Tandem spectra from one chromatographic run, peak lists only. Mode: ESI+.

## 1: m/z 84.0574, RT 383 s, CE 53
53.0026:100 56.0497:56

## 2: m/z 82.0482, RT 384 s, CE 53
64.3817:100

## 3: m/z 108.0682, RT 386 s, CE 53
86.9954:21 91.9991:60 92.0055:100

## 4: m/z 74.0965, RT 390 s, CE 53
57.0702:4 74.0965:100

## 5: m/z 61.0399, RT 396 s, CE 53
60.4701:2 61.0399:100 61.0844:2

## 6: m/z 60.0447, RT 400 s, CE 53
53.4420:2 60.0447:100

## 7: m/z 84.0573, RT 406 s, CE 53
53.0026:94 56.0499:100

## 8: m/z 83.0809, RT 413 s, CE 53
57.4534:92 59.9159:100 62.1728:95 66.6382:94 70.9725:96 78.6359:99

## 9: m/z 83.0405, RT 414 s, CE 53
59.0494:32 61.0287:26 74.0601:34 74.0965:100

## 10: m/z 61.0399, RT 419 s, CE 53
58.6759:2 61.0400:100

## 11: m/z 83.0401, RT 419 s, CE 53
54.0513:76 54.1492:72 55.2345:70 56.1183:74 79.1630:100

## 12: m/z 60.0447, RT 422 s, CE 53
53.8461:2 60.0447:100

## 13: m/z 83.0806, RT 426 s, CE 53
53.8079:77 54.2658:79 56.1159:74 56.9286:70 68.3776:92 69.5816:100

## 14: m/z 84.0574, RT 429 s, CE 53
53.0025:67 56.0499:100 56.0530:33

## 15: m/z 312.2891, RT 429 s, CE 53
62.0231:25 92.0008:100 106.0974:25 109.9868:27 113.0441:27

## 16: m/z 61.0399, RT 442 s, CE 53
61.0400:100 61.0844:2

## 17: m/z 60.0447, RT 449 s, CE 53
60.0447:44 60.0811:100

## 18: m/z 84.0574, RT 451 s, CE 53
53.0025:76 56.0498:100

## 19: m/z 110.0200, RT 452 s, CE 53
52.0726:41 69.0450:100 95.8783:44

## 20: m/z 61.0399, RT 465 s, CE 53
53.9267:1 61.0400:100

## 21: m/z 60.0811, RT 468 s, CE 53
60.0447:2 60.0812:100

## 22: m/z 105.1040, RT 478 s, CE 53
58.0655:17 59.0688:26 60.0811:71 61.0845:100

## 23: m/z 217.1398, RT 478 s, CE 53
72.0809:6 85.0745:14 92.0047:5 98.0779:7 100.0936:5 101.0694:15 111.0811:60 128.1077:9 129.1047:100 140.0795:10 158.0900:6 170.1317:9 176.1137:5 217.1401:60

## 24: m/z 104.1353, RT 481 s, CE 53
58.0655:26 59.0733:5 60.0811:100

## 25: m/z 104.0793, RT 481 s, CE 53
58.0655:27 59.0733:5 60.0811:100

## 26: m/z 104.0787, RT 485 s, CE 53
58.0655:26 59.0733:5 60.0811:100

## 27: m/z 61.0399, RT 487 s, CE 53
51.5807:2 53.2058:2 55.9650:2 61.0399:100

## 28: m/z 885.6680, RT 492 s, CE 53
104.1071:100 885.6694:41

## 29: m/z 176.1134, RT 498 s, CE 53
85.0745:5 98.0778:7 100.0935:4 101.0694:12 111.0812:44 129.1048:100

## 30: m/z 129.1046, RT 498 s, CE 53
57.0522:5 83.0590:3 92.0035:3 98.0778:13 100.0936:7 101.0695:21 111.0649:9 111.0813:47 129.1047:100

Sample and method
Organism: Mus musculus
Instrument: Thermo Q Exactive Orbitrap
Sample: material: duodenum intestinal content; chromatography: HILIC; Merck SeQuant ZIC-HILIC (150 x 2.1 mm, 5 µm)
Data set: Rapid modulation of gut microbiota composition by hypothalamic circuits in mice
